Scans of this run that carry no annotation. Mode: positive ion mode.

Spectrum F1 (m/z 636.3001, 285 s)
135.1134, 58; 184.0750, 941; 239.1948, 162; 291.2391, 64; 495.4420, 944; 509.1936, 28;
565.2537, 89; 619.2695, 31; 619.2919, 104; 619.3120, 307; 621.2994, 1000; 621.3250, 281;
621.3699, 125; 636.2968, 95

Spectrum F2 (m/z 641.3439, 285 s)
455.1259, 22; 456.1269, 21; 511.1891, 102; 512.1939, 124; 567.2534, 45; 568.2542, 126;
623.3166, 63; 624.3181, 1000; 641.3458, 261

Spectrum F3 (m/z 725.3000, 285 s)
184.0719, 27; 623.3112, 23; 624.3095, 22; 643.2895, 1000; 684.2298, 92

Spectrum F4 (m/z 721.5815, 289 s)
59.0627, 6; 100.1123, 10; 101.0709, 10; 101.1083, 140; 184.0724, 201; 185.0754, 11;
353.1180, 8; 369.3485, 10; 442.2979, 12; 443.3101, 8; 467.3597, 37; 538.4500, 19;
621.3141, 7; 622.3131, 7; 661.4530, 8; 662.4523, 39; 703.5819, 15; 721.5763, 1000

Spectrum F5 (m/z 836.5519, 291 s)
184.0705, 20; 219.1712, 36; 337.2732, 1000; 339.2865, 27; 361.2675, 21; 385.2731, 780;
647.5039, 41; 651.5380, 50; 653.5096, 22; 777.5784, 25; 778.5884, 210; 778.6435, 21;
798.5627, 30; 801.5030, 173; 819.5130, 535

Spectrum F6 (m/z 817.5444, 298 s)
163.1117, 46; 184.0727, 15; 203.1428, 5; 219.1747, 234; 470.2309, 10; 576.2689, 88;
632.3306, 148; 688.3945, 96; 783.5771, 13; 799.5666, 25; 800.5129, 12; 814.9496, 7;
817.5481, 1000

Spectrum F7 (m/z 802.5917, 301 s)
184.0724, 128; 186.0739, 7; 500.3162, 12; 613.3371, 8; 688.4047, 6; 770.5194, 7;
784.5179, 7; 784.5780, 147; 802.5895, 1000

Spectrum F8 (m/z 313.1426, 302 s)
59.0654, 49; 65.0380, 42; 91.0544, 671; 99.0446, 21; 121.0308, 62; 142.0836, 75;
149.0233, 1000; 170.1144, 27; 205.0881, 271; 212.0947, 20; 239.0641, 98; 257.2549, 68;
268.2524, 23; 271.9336, 46; 313.1456, 697

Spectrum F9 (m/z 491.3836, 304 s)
59.0632, 321; 100.1166, 148; 101.1042, 32; 101.1147, 37; 491.3890, 1000

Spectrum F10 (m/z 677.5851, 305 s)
124.9993, 23; 184.0730, 1000; 185.0757, 383; 186.0771, 177; 659.5416, 56; 675.3965, 22

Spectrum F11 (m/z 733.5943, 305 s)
184.0725, 213; 675.5431, 1000; 733.5932, 194

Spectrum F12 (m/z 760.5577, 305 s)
184.0735, 141; 601.5176, 48; 702.5060, 1000; 742.5337, 46; 760.5566, 518

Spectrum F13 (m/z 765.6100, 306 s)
184.0728, 86; 270.2763, 30; 311.2596, 111; 312.2572, 93; 339.2893, 119; 340.2884, 109;
582.5479, 87; 624.4918, 55; 678.5114, 214; 697.5047, 43; 697.5334, 23; 706.3819, 24;
706.5330, 69; 707.5585, 43; 730.5073, 46; 748.5115, 39; 748.5620, 21; 765.6013, 1000

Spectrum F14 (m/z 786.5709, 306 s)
184.0721, 119; 728.5200, 1000; 768.5501, 50; 786.5705, 509

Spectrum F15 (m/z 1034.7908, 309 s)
413.2687, 441; 414.2642, 374; 495.4488, 297; 643.3055, 311; 644.2797, 621; 644.3022, 579;
678.5079, 1000; 678.5381, 218; 684.5313, 175; 695.9807, 705; 697.5076, 838; 697.5438, 647;
700.4677, 206; 700.4856, 913; 701.5148, 206; 789.0380, 313; 794.5345, 314; 1017.7575, 213

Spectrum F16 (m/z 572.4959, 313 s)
163.1515, 35; 227.1974, 51; 265.2532, 32; 283.2364, 35; 285.2420, 41; 309.2462, 42;
311.2571, 584; 313.2737, 256; 327.2479, 64; 339.2890, 1000; 357.2972, 49; 414.2826, 31;
431.2183, 38; 519.4481, 149; 537.4481, 347; 555.4393, 55; 555.4625, 133; 555.4858, 56

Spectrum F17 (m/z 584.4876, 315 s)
194.1927, 64; 208.1711, 107; 210.1840, 117; 220.1671, 110; 222.1833, 553; 226.1823, 90;
238.1791, 387; 327.3014, 100; 418.3996, 113; 431.3970, 96; 449.4247, 88; 460.4266, 89;
478.4229, 945; 507.3425, 62; 512.4465, 230; 566.4714, 1000; 566.5057, 308; 584.4910, 757

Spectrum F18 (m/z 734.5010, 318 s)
184.0721, 37; 313.2729, 44; 339.2872, 602; 462.2991, 46; 480.3069, 46; 549.4847, 1000;
575.5041, 145; 593.5096, 25

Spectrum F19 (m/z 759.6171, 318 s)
184.0737, 187; 340.2996, 30; 363.2807, 22; 364.2884, 59; 505.3105, 24; 516.4720, 25;
573.4802, 20; 574.4922, 179; 600.5117, 53; 618.4487, 25; 618.4664, 20; 618.5129, 76;
640.4654, 96; 699.5439, 332; 701.5580, 1000; 707.5129, 22; 759.6168, 116

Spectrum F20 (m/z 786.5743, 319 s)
184.0727, 146; 627.5345, 21; 645.5375, 130; 728.5209, 1000; 786.5720, 681

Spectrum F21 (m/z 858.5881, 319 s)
59.0622, 129; 184.0711, 168; 385.2780, 76; 673.5092, 808; 673.5421, 475; 717.4437, 104;
726.5228, 157; 776.4926, 163; 782.5583, 82; 798.4818, 179; 798.5109, 407; 798.5449, 165;
800.5154, 55; 800.5684, 1000; 800.6030, 336; 823.6056, 56

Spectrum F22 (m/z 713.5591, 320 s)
146.9840, 28; 184.0734, 270; 516.4622, 26; 517.4845, 39; 530.4912, 45; 543.4506, 22;
572.4830, 18; 640.4594, 51; 640.4821, 34; 641.4697, 89; 654.4833, 20; 667.4226, 47;
668.4423, 27; 699.5398, 222; 700.5492, 131; 704.5239, 329; 705.5260, 268; 713.5528, 1000

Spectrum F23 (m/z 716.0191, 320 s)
166.0644, 48; 184.0720, 1000; 185.0797, 38; 450.3091, 33; 494.5052, 28; 521.4578, 60;
522.4670, 28; 543.4592, 29; 544.4381, 94; 656.4393, 119; 667.4381, 103; 668.4479, 78;
686.4979, 32; 704.5219, 488; 705.5292, 428; 710.5275, 58; 714.2275, 66; 716.0248, 151

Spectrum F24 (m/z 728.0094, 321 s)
125.0008, 21; 146.9826, 22; 184.0721, 1000; 522.4589, 53; 543.4388, 38; 544.4413, 81;
668.4313, 98; 700.5365, 22; 704.5137, 32; 704.5458, 23; 705.5229, 43; 726.1587, 21;
726.1959, 20; 726.4785, 26; 726.5070, 26; 728.0091, 40

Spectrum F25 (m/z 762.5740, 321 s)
184.0730, 143; 704.5221, 1000; 762.5726, 276

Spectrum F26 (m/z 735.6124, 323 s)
184.0720, 157; 339.2905, 39; 340.2915, 28; 549.4879, 48; 550.4907, 313; 677.5576, 1000

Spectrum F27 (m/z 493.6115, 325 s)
102.1308, 1000; 103.0880, 365; 103.1343, 457; 149.0224, 395; 196.1230, 302; 223.0915, 81;
336.2763, 495; 374.3108, 418; 392.2860, 321; 413.2138, 110; 476.3307, 236; 476.4154, 118;
476.4478, 825

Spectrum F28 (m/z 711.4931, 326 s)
528.4742, 567; 652.4661, 1000

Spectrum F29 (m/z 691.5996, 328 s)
124.9996, 25; 184.0731, 1000; 185.0760, 365; 186.0773, 162; 673.5521, 54; 689.3615, 25

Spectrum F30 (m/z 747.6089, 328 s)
184.0723, 238; 575.4995, 41; 689.5573, 1000; 747.6030, 279

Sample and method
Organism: Homo sapiens
Sample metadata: genotype: GCKR P446L overexpression; material: cultured hepatoma cells; medium: delipidated serum DMEM; method: positive mode QTOF lipidomics; time: 24 h; treatment: oleic acid 200 uM; strain: HuH-7 Lok
Study: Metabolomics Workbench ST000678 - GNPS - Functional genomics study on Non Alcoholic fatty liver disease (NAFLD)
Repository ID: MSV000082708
